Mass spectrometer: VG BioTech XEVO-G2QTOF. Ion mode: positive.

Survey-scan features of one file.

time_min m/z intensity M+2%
6.74 125.093 9.3e1 -
6.85 267.170 9.8e1 -
6.88 265.159 3.4e3 -
6.88 193.100 1.8e2 -
6.88 287.140 7.0e1 -
6.88 155.090 3.9e1 -
6.90 973.532 2.3e4 20
6.90 469.259 1.6e4 5
6.90 283.169 1.0e4 -
6.90 169.085 7.1e3 -
6.90 433.237 6.7e3 -
6.90 451.248 3.2e3 -
6.90 301.180 2.9e3 -
6.90 937.511 1.5e3 -
6.90 263.142 7.3e2 -
6.90 416.229 6.8e2 -
6.90 171.080 5.3e2 -
6.90 397.218 4.3e2 -
6.90 977.537 2.4e2 -
6.90 976.508 2.3e2 -
6.90 125.095 2.0e2 -
6.90 209.093 1.6e2 -
6.90 293.188 1.4e2 -
6.90 655.366 1.3e2 -
6.90 282.158 1.1e2 -
6.90 221.132 6.9e1 -
6.96 397.235 4.8e1 -
7.23 433.237 1.4e3 -
7.23 107.086 9.4e1 -
7.23 263.140 7.6e1 -
7.23 397.207 4.0e1 -
7.23 109.098 3.5e1 -
7.24 415.221 2.3e2 -
7.24 415.233 2.1e2 -
7.24 261.127 5.5e1 -
7.24 151.082 3.2e1 -
7.26 125.097 5.9e1 -
7.38 266.166 4.4e1 -
7.39 435.254 8.1e2 -
7.40 263.143 1.2e2 -
7.40 171.080 8.6e1 -
7.41 293.191 1.0e2 -
7.42 197.099 3.8e1 -
7.56 497.281 1.6e2 -
7.56 497.263 2.2e2 -
7.59 265.159 1.3e2 -
7.60 479.246 4.1e1 -
7.60 95.048 2.5e1 -
7.60 498.265 7.5e1 -
7.60 498.276 9.0e1 -
7.60 479.267 8.8e1 -
7.78 451.246 2.2e2 -
7.79 415.227 5.8e1 -
8.12 449.216 7.3e1 -
8.13 449.238 1.9e2 -
8.13 197.096 4.0e1 -
8.14 195.118 6.4e1 -
8.14 450.230 1.3e2 -
8.16 449.226 2.6e2 -
8.37 353.258 2.2e2 -
8.40 353.270 1.6e2 -
8.52 86.099 2.9e1 -
8.52 86.095 8.7e1 -
8.53 518.326 1.1e3 -
8.53 519.322 2.7e2 -
8.53 185.080 1.2e2 -
8.53 124.999 6.2e1 -
8.54 184.073 1.5e3 -
8.55 518.322 9.6e2 -
8.55 500.306 6.0e1 -
8.56 519.329 1.1e2 -
9.08 478.282 2.1e2 -
9.14 520.341 2.1e3 -
9.15 184.073 3.5e3 -
9.15 124.999 1.4e2 -
9.15 86.097 8.4e1 -
9.16 502.327 1.4e2 -
9.16 125.002 1.0e2 -
9.18 86.095 5.5e1 -
9.22 243.213 5.0e1 -
10.49 111.020 1.2e2 -
10.78 606.243 3.7e2 -
10.82 547.224 2.4e2 -
10.82 548.237 1.0e2 -
10.82 607.256 2.4e3 8
10.82 579.256 1.7e2 -
10.83 606.235 2.2e2 -
10.83 609.277 9.2e1 -
10.84 519.238 1.3e2 -
10.84 520.234 5.8e1 -
10.85 533.225 4.2e1 -
10.86 475.208 6.7e1 -
10.88 547.223 1.8e2 -
10.88 447.217 2.3e1 -
10.89 547.238 2.8e2 -
10.90 606.250 3.9e2 -
10.92 609.270 2.5e2 -
11.00 587.240 3.3e2 -
11.00 577.238 2.0e2 -
11.00 576.235 1.2e2 -
11.01 637.265 3.5e3 9
11.01 559.236 2.1e3 11
11.01 619.256 1.8e3 -
11.01 500.214 5.8e1 -
11.03 577.247 1.1e2 -
11.05 503.237 1.6e2 -
11.05 532.256 1.5e2 -
11.09 533.249 5.2e2 -
11.10 621.273 2.5e4 10
11.10 561.251 3.9e3 -
11.10 475.215 6.1e2 -
11.10 563.257 4.7e2 -
11.10 419.223 1.1e2 -
11.11 445.201 1.2e2 -
11.11 476.200 6.0e1 -
11.11 473.177 3.7e1 -
11.13 591.263 1.1e3 -
11.13 549.246 2.0e2 -
11.13 477.221 8.4e1 -
11.13 578.250 3.7e1 -
11.17 624.288 1.2e3 -
11.18 593.276 3.9e4 -
11.18 533.254 5.1e3 -
11.18 476.243 1.1e2 -
11.21 592.266 8.1e2 -
11.30 503.258 4.7e1 -
11.33 623.288 3.9e3 -
11.33 459.208 3.2e1 -
11.34 545.267 2.7e2 -
11.35 605.287 1.2e2 -
11.38 492.265 8.7e1 -
11.39 606.286 6.8e2 -
11.39 433.237 4.8e2 -
11.39 473.246 1.7e2 -
11.40 607.291 4.5e4 10
11.40 547.269 6.7e3 -
11.40 461.231 1.3e3 -
11.40 460.224 1.0e3 -
11.40 462.241 4.8e2 -
11.40 487.247 2.4e2 -
11.40 474.228 1.5e2 -
11.40 445.204 1.1e2 -
11.40 579.305 8.6e1 -
11.40 550.284 6.6e1 -
11.41 461.224 6.9e2 -
11.41 519.242 3.9e2 -
11.41 575.253 1.4e2 -
11.41 448.213 7.4e1 -
11.41 448.229 6.4e1 -
11.41 493.244 1.9e1 -
11.43 607.212 1.6e2 -
11.43 515.264 8.9e1 -
11.47 606.303 9.8e1 -
11.52 547.260 1.1e2 -
11.66 143.126 7.1e1 -
11.80 142.123 3.2e2 -
12.01 142.122 3.4e2 -
12.05 111.082 5.3e1 -
12.05 143.121 5.0e1 -
12.31 111.081 8.3e1 -
12.37 142.118 1.3e2 -
12.55 143.121 6.8e1 -
12.59 101.066 2.3e1 -
12.74 142.122 4.4e2 -
13.19 141.956 2.4e1 -
13.32 97.968 2.7e1 -
13.48 97.970 4.1e1 -
13.98 97.967 8.1e1 -
